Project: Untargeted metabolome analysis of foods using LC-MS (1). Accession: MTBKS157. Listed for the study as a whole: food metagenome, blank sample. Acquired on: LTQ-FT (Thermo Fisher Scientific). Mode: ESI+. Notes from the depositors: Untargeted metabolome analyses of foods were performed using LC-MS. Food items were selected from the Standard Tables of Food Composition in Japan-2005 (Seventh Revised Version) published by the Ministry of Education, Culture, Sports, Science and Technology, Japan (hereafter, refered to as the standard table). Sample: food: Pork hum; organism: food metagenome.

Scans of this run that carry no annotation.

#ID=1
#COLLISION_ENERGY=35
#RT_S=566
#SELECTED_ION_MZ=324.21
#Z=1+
│ Ion m/z │ height │
│ 212.12 │ 27 │
│ 268.16 │ 999 │
│ 315.36 │ 67 │

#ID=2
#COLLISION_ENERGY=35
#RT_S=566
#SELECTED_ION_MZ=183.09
│ Ion m/z │ height │
│ 110.10 │ 66 │
│ 128.95 │ 92 │
│ 141.83 │ 550 │
│ 146.88 │ 502 │
│ 159.51 │ 119 │
│ 160.15 │ 32 │
│ 164.92 │ 999 │
│ 173.49 │ 67 │
│ 177.07 │ 69 │

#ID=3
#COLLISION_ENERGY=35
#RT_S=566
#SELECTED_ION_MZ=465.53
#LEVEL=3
│ Ion m/z │ height │
│ 226.11 │ 30 │
│ 370.89 │ 41 │
│ 399.56 │ 53 │
│ 408.43 │ 153 │
│ 416.68 │ 57 │
│ 417.38 │ 25 │
│ 434.00 │ 37 │
│ 439.31 │ 24 │
│ 447.94 │ 68 │
│ 456.94 │ 999 │

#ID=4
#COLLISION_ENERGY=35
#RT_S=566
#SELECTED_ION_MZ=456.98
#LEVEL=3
│ Ion m/z │ height │
│ 361.70 │ 97 │
│ 370.66 │ 113 │
│ 371.35 │ 144 │
│ 396.90 │ 90 │
│ 399.65 │ 188 │
│ 434.20 │ 200 │
│ 434.91 │ 112 │
│ 439.25 │ 236 │
│ 448.07 │ 999 │
│ 449.02 │ 104 │

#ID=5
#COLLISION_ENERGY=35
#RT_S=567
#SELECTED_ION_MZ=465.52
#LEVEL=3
│ Ion m/z │ height │
│ 226.13 │ 24 │
│ 399.38 │ 90 │
│ 408.51 │ 214 │
│ 417.37 │ 54 │
│ 439.62 │ 21 │
│ 447.82 │ 75 │
│ 448.47 │ 65 │
│ 456.74 │ 999 │
│ 457.45 │ 558 │

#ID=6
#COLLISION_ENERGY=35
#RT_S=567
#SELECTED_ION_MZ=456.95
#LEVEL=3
│ Ion m/z │ height │
│ 306.83 │ 127 │
│ 371.21 │ 216 │
│ 399.76 │ 436 │
│ 404.32 │ 135 │
│ 408.82 │ 175 │
│ 419.42 │ 168 │
│ 434.54 │ 468 │
│ 439.10 │ 489 │
│ 447.90 │ 999 │
│ 448.54 │ 262 │

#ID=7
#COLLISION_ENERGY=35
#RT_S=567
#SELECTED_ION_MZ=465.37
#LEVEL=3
│ Ion m/z │ height │
│ 345.82 │ 76 │
│ 354.46 │ 49 │
│ 370.87 │ 160 │
│ 399.47 │ 37 │
│ 402.06 │ 39 │
│ 408.39 │ 165 │
│ 417.35 │ 32 │
│ 434.88 │ 31 │
│ 456.82 │ 999 │
│ 457.45 │ 177 │

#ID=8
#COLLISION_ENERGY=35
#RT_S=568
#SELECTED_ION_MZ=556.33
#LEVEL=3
│ Ion m/z │ height │
│ 200.09 │ 240 │
│ 456.51 │ 999 │
│ 521.38 │ 924 │
│ 535.32 │ 167 │
│ 538.85 │ 368 │
│ 547.46 │ 478 │

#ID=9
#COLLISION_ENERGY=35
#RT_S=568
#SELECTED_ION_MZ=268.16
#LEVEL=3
│ Ion m/z │ height │
│ 212.07 │ 999 │
│ 252.21 │ 52 │

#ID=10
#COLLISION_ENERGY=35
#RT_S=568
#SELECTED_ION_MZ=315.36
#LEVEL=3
│ Ion m/z │ height │
│ 221.69 │ 171 │
│ 238.81 │ 223 │
│ 280.11 │ 135 │
│ 289.23 │ 357 │
│ 297.36 │ 480 │
│ 306.81 │ 999 │

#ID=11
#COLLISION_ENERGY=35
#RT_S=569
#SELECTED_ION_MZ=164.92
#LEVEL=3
│ Ion m/z │ height │
│ 129.08 │ 374 │
│ 146.95 │ 999 │

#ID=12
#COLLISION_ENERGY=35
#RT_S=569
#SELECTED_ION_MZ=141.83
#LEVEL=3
│ Ion m/z │ height │
│ 97.93 │ 999 │
│ 113.93 │ 69 │

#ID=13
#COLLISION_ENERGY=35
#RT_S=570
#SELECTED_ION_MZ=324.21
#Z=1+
│ Ion m/z │ height │
│ 268.24 │ 999 │
│ 315.44 │ 54 │

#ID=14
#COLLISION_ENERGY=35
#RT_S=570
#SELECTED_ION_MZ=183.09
│ Ion m/z │ height │
│ 110.05 │ 52 │
│ 128.95 │ 81 │
│ 141.91 │ 537 │
│ 146.87 │ 435 │
│ 159.57 │ 148 │
│ 164.90 │ 999 │
│ 173.74 │ 22 │
│ 176.87 │ 56 │

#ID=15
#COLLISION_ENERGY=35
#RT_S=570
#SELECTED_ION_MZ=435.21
│ Ion m/z │ height │
│ 209.01 │ 43 │
│ 210.19 │ 86 │
│ 227.09 │ 265 │
│ 280.18 │ 58 │
│ 298.21 │ 39 │
│ 388.26 │ 860 │
│ 400.33 │ 999 │
│ 403.20 │ 67 │
│ 417.30 │ 428 │
│ 418.36 │ 367 │

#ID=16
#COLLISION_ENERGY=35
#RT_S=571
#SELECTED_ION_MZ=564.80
│ Ion m/z │ height │
│ 362.12 │ 68 │
│ 456.87 │ 107 │
│ 465.69 │ 999 │
│ 499.22 │ 149 │
│ 507.94 │ 88 │
│ 512.60 │ 89 │
│ 539.11 │ 238 │
│ 547.86 │ 144 │
│ 556.39 │ 769 │
│ 557.04 │ 156 │

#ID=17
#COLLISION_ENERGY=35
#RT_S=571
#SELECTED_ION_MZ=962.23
│ Ion m/z │ height │
│ 550.34 │ 723 │
│ 846.75 │ 963 │
│ 850.21 │ 759 │
│ 943.89 │ 999 │

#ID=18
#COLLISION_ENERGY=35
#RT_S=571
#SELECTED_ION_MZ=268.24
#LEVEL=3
│ Ion m/z │ height │
│ 184.00 │ 20 │
│ 212.06 │ 999 │
│ 252.19 │ 61 │

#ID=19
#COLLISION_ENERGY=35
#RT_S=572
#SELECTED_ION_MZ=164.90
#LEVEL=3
│ Ion m/z │ height │
│ 83.09 │ 34 │
│ 128.99 │ 176 │
│ 146.93 │ 999 │

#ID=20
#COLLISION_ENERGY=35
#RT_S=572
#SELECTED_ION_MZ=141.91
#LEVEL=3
│ Ion m/z │ height │
│ 97.79 │ 999 │

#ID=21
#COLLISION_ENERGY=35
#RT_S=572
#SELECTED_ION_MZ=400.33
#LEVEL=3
│ Ion m/z │ height │
│ 191.01 │ 141 │
│ 245.22 │ 476 │
│ 246.74 │ 31 │
│ 263.09 │ 999 │
│ 382.25 │ 122 │

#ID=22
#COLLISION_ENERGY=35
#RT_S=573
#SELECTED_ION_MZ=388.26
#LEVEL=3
│ Ion m/z │ height │
│ 179.13 │ 670 │
│ 209.81 │ 77 │
│ 233.13 │ 999 │
│ 251.11 │ 252 │
│ 370.62 │ 52 │

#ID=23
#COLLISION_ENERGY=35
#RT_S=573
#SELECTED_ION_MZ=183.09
│ Ion m/z │ height │
│ 110.00 │ 66 │
│ 128.90 │ 97 │
│ 141.87 │ 609 │
│ 146.92 │ 537 │
│ 159.62 │ 155 │
│ 164.91 │ 999 │
│ 173.72 │ 53 │
│ 176.91 │ 76 │

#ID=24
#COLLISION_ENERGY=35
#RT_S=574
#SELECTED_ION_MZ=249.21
│ Ion m/z │ height │
│ 100.78 │ 111 │
│ 114.82 │ 242 │
│ 116.90 │ 107 │
│ 172.89 │ 999 │
│ 175.12 │ 85 │
│ 210.63 │ 62 │
│ 230.80 │ 152 │
│ 234.61 │ 51 │
│ 242.69 │ 334 │
│ 243.55 │ 194 │

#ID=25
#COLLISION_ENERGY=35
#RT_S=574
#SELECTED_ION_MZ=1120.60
│ Ion m/z │ height │
│ 889.92 │ 999 │
│ 1019.77 │ 350 │

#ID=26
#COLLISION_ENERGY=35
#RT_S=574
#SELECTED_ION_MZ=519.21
│ Ion m/z │ height │
│ 166.49 │ 272 │
│ 223.72 │ 999 │
│ 225.27 │ 465 │
│ 259.20 │ 635 │
│ 353.84 │ 220 │
│ 483.23 │ 859 │
│ 501.18 │ 639 │
│ 503.01 │ 217 │

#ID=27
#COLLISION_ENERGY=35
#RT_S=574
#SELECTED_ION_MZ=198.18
│ Ion m/z │ height │
│ 82.87 │ 372 │
│ 97.02 │ 435 │
│ 98.90 │ 280 │
│ 121.01 │ 636 │
│ 153.68 │ 525 │
│ 156.80 │ 508 │
│ 179.99 │ 393 │
│ 188.71 │ 363 │
│ 191.74 │ 999 │
│ 192.36 │ 272 │

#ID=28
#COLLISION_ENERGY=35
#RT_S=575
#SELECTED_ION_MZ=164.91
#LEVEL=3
│ Ion m/z │ height │
│ 68.95 │ 38 │
│ 99.04 │ 34 │
│ 128.94 │ 158 │
│ 146.96 │ 999 │

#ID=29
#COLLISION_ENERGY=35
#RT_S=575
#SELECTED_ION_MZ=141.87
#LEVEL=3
│ Ion m/z │ height │
│ 97.88 │ 999 │
│ 114.05 │ 61 │

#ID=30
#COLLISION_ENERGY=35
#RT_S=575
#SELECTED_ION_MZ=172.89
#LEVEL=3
│ Ion m/z │ height │
│ 58.68 │ 411 │
│ 114.52 │ 999 │
│ 115.12 │ 74 │
│ 116.72 │ 106 │

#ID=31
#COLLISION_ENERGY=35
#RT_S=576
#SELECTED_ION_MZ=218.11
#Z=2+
│ Ion m/z │ height │
│ 182.54 │ 27 │
│ 194.55 │ 235 │
│ 200.34 │ 84 │
│ 201.17 │ 26 │
│ 209.50 │ 999 │
│ 210.12 │ 130 │
│ 227.11 │ 33 │

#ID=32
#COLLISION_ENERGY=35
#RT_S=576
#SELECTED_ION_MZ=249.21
│ Ion m/z │ height │
│ 114.90 │ 205 │
│ 116.94 │ 129 │
│ 172.90 │ 999 │
│ 210.59 │ 148 │
│ 222.32 │ 62 │
│ 231.08 │ 111 │
│ 234.92 │ 51 │
│ 237.29 │ 51 │
│ 240.56 │ 105 │
│ 243.46 │ 432 │

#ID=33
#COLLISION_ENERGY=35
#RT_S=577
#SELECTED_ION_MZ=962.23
│ Ion m/z │ height │
│ 841.16 │ 999 │
│ 938.87 │ 314 │

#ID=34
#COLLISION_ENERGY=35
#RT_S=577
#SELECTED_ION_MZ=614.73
│ Ion m/z │ height │
│ 256.90 │ 259 │
│ 394.40 │ 999 │
│ 468.38 │ 151 │
│ 500.49 │ 885 │
│ 566.72 │ 114 │
│ 596.52 │ 721 │

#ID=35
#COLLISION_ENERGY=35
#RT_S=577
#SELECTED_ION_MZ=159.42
│ Ion m/z │ height │
│ 96.83 │ 999 │
│ 110.02 │ 162 │
│ 114.82 │ 525 │
│ 117.01 │ 154 │
│ 139.06 │ 137 │
│ 140.86 │ 152 │
│ 150.64 │ 766 │
│ 152.03 │ 115 │
│ 152.98 │ 874 │
│ 153.62 │ 405 │

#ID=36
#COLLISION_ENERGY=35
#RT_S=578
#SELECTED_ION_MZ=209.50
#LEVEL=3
│ Ion m/z │ height │
│ 109.92 │ 91 │
│ 137.75 │ 39 │
│ 164.06 │ 498 │
│ 180.01 │ 165 │
│ 181.12 │ 38 │
│ 186.60 │ 381 │
│ 192.02 │ 999 │
│ 194.49 │ 216 │
│ 195.12 │ 56 │
│ 200.65 │ 857 │

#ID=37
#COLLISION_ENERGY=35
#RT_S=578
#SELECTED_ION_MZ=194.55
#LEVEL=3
│ Ion m/z │ height │
│ 110.02 │ 186 │
│ 156.12 │ 62 │
│ 164.01 │ 27 │
│ 171.65 │ 999 │
│ 179.16 │ 293 │
│ 180.50 │ 71 │
│ 185.59 │ 365 │

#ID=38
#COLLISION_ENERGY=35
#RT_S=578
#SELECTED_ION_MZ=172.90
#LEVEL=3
│ Ion m/z │ height │
│ 58.94 │ 269 │
│ 80.13 │ 482 │
│ 114.43 │ 269 │
│ 115.15 │ 479 │
│ 116.87 │ 999 │

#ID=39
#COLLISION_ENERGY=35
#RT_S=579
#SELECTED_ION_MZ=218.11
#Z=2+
│ Ion m/z │ height │
│ 182.54 │ 27 │
│ 194.65 │ 215 │
│ 200.28 │ 82 │
│ 209.55 │ 999 │
│ 227.16 │ 22 │

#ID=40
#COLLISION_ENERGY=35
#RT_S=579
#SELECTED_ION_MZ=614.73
│ Ion m/z │ height │
│ 248.82 │ 316 │
│ 427.89 │ 550 │
│ 558.10 │ 585 │
│ 566.16 │ 999 │
│ 579.11 │ 323 │
│ 579.74 │ 898 │
│ 596.43 │ 467 │

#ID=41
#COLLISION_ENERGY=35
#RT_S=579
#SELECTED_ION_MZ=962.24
│ Ion m/z │ height │
│ 351.55 │ 395 │
│ 824.84 │ 194 │
│ 944.50 │ 999 │
│ 945.48 │ 370 │

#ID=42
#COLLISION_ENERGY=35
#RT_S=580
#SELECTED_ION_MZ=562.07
│ Ion m/z │ height │
│ 234.13 │ 154 │
│ 388.68 │ 385 │
│ 475.53 │ 188 │
│ 523.26 │ 372 │
│ 524.94 │ 319 │
│ 535.10 │ 163 │
│ 542.70 │ 647 │
│ 543.72 │ 999 │
│ 551.86 │ 219 │
│ 553.59 │ 280 │

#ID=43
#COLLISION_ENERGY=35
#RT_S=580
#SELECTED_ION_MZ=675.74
│ Ion m/z │ height │
│ 353.38 │ 125 │
│ 490.31 │ 426 │
│ 505.38 │ 81 │
│ 506.22 │ 226 │
│ 525.94 │ 289 │
│ 543.68 │ 176 │
│ 586.30 │ 385 │
│ 640.19 │ 999 │
│ 657.57 │ 570 │

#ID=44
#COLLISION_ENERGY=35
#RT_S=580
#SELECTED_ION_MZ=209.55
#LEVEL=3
│ Ion m/z │ height │
│ 109.91 │ 57 │
│ 159.75 │ 42 │
│ 163.99 │ 561 │
│ 179.95 │ 148 │
│ 181.07 │ 31 │
│ 186.56 │ 238 │
│ 191.98 │ 999 │
│ 193.03 │ 27 │
│ 194.67 │ 454 │
│ 200.62 │ 918 │

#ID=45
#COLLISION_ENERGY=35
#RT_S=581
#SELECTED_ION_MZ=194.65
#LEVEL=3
│ Ion m/z │ height │
│ 109.94 │ 175 │
│ 151.24 │ 21 │
│ 155.97 │ 48 │
│ 163.97 │ 60 │
│ 171.57 │ 999 │
│ 179.11 │ 332 │
│ 182.94 │ 22 │
│ 185.54 │ 194 │

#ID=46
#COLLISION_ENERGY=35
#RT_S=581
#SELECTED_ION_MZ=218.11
│ Ion m/z │ height │
│ 129.06 │ 35 │
│ 182.64 │ 34 │
│ 194.57 │ 207 │
│ 200.24 │ 163 │
│ 201.21 │ 22 │
│ 209.47 │ 999 │
│ 210.13 │ 122 │

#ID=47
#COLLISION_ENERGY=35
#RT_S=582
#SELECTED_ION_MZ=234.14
│ Ion m/z │ height │
│ 128.99 │ 453 │
│ 171.10 │ 100 │
│ 192.98 │ 36 │
│ 198.11 │ 146 │
│ 210.60 │ 441 │
│ 211.97 │ 51 │
│ 216.08 │ 999 │
│ 217.15 │ 280 │
│ 225.04 │ 256 │
│ 227.17 │ 148 │

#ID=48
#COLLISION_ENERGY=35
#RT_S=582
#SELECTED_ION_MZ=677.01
│ Ion m/z │ height │
│ 374.68 │ 222 │
│ 438.86 │ 263 │
│ 489.40 │ 141 │
│ 505.51 │ 241 │
│ 543.25 │ 348 │
│ 579.58 │ 567 │
│ 641.31 │ 643 │
│ 659.58 │ 999 │

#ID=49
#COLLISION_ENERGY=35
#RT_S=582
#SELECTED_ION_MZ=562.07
│ Ion m/z │ height │
│ 485.64 │ 236 │
│ 489.30 │ 486 │
│ 495.70 │ 999 │
│ 496.32 │ 304 │
│ 515.40 │ 159 │
│ 516.42 │ 254 │
│ 530.59 │ 143 │
│ 537.20 │ 578 │
│ 543.86 │ 334 │
│ 549.62 │ 538 │

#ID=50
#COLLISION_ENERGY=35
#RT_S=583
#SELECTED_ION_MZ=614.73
│ Ion m/z │ height │
│ 565.66 │ 478 │
│ 596.30 │ 432 │
│ 597.26 │ 999 │
│ 598.80 │ 307 │
│ 606.33 │ 677 │

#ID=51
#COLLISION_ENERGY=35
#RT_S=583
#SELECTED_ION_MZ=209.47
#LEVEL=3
│ Ion m/z │ height │
│ 109.83 │ 93 │
│ 164.05 │ 656 │
│ 177.60 │ 31 │
│ 180.00 │ 143 │
│ 181.09 │ 39 │
│ 185.60 │ 64 │
│ 186.60 │ 261 │
│ 191.98 │ 999 │
│ 194.57 │ 428 │
│ 200.53 │ 797 │

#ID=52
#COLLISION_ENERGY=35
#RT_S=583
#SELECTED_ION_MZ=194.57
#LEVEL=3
│ Ion m/z │ height │
│ 109.93 │ 223 │
│ 156.05 │ 91 │
│ 163.71 │ 78 │
│ 171.56 │ 999 │
│ 172.46 │ 23 │
│ 179.11 │ 223 │
│ 185.54 │ 241 │
│ 186.20 │ 26 │

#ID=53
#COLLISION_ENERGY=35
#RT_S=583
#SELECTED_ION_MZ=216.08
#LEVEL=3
│ Ion m/z │ height │
│ 84.29 │ 47 │
│ 129.03 │ 999 │
│ 170.99 │ 179 │
│ 181.16 │ 25 │
│ 198.09 │ 865 │
│ 199.16 │ 748 │
│ 201.50 │ 25 │

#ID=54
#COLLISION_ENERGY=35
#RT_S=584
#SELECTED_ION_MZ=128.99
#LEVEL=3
│ Ion m/z │ height │
│ 83.98 │ 999 │
│ 100.90 │ 93 │
│ 110.94 │ 53 │

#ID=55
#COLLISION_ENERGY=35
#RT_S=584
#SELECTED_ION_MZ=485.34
│ Ion m/z │ height │
│ 226.14 │ 61 │
│ 229.19 │ 39 │
│ 280.15 │ 46 │
│ 298.29 │ 44 │
│ 325.31 │ 63 │
│ 339.42 │ 329 │
│ 357.31 │ 999 │
│ 373.06 │ 33 │
│ 386.46 │ 286 │
│ 426.32 │ 185 │

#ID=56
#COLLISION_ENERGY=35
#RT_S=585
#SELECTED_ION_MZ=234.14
│ Ion m/z │ height │
│ 83.97 │ 48 │
│ 128.99 │ 535 │
│ 171.15 │ 84 │
│ 198.14 │ 146 │
│ 199.11 │ 68 │
│ 210.61 │ 399 │
│ 216.11 │ 999 │
│ 217.13 │ 301 │
│ 225.05 │ 263 │
│ 227.11 │ 154 │

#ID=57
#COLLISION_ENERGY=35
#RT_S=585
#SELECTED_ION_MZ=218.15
│ Ion m/z │ height │
│ 129.06 │ 35 │
│ 194.58 │ 171 │
│ 200.21 │ 162 │
│ 201.20 │ 48 │
│ 209.58 │ 999 │

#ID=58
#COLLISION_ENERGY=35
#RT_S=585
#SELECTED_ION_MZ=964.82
│ Ion m/z │ height │
│ 659.96 │ 999 │
│ 955.89 │ 509 │

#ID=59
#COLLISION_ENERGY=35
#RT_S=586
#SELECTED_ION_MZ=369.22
│ Ion m/z │ height │
│ 293.18 │ 41 │
│ 310.17 │ 999 │

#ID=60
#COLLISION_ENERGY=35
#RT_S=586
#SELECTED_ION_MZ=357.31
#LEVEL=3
│ Ion m/z │ height │
│ 229.15 │ 999 │
│ 258.43 │ 276 │
│ 298.38 │ 142 │
│ 340.33 │ 223 │
